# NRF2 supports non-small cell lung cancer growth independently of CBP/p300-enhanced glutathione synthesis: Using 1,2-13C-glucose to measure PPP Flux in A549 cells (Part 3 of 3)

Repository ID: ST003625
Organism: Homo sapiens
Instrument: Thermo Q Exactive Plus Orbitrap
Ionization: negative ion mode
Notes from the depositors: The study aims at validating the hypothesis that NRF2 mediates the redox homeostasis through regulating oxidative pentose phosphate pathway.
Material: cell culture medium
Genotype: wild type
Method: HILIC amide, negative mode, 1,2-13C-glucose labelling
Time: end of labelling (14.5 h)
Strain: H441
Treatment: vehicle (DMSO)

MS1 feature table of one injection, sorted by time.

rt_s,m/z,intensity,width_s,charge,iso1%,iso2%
365,116.933,3.3e5,4,-,-,-
365,60.031,1.3e5,3,-,-,-
365,383.568,1.1e5,4,-,-,-
365,117.927,1.5e6,2,-,-,-
365,273.891,1.0e5,8,-,-,-
365,381.881,8.5e4,2,-,-,-
366,60.014,1.0e5,4,-,-,-
366,377.731,1.2e5,4,-,-,-
366,388.813,9.3e4,9,-,-,-
366,383.066,2.5e5,3,-,-,-
366,112.954,1.9e5,25,-,-,-
366,384.389,9.9e4,6,-,-,-
366,116.923,9.6e4,3,-,-,-
366,60.001,1.4e5,3,-,-,-
367,60.019,1.9e5,2,-,-,-
368,125.899,1.9e5,4,1,14,-
368,60.019,1.9e5,2,-,-,-
369,96.968,1.3e6,19,-,-,-
369,68.013,7.5e5,4,-,-,-
369,116.933,3.0e5,3,-,-,-
369,60.031,1.3e5,4,-,-,-
369,114.018,1.2e5,19,-,-,-
369,155.063,8.2e4,4,-,-,-
369,117.927,1.4e6,4,-,-,-
369,125.899,1.6e5,1,-,-,-
369,116.968,9.2e4,4,-,-,-
370,116.933,3.0e5,2,-,-,-
370,116.886,1.1e5,3,-,-,-
371,116.923,1.1e5,8,-,-,-
371,116.933,3.2e5,2,-,-,-
371,125.899,1.6e5,3,-,-,-
371,356.049,8.0e4,2,-,-,-
371,155.063,9.4e4,3,-,-,-
372,122.035,2.2e5,10,-,-,-
372,116.968,1.2e5,3,-,-,-
372,95.951,1.8e5,33,-,-,-
372,120.021,1.4e5,9,-,-,-
374,116.933,3.5e5,3,-,-,-
374,137.035,1.6e5,22,-,-,-
374,112.039,1.2e5,48,-,-,-
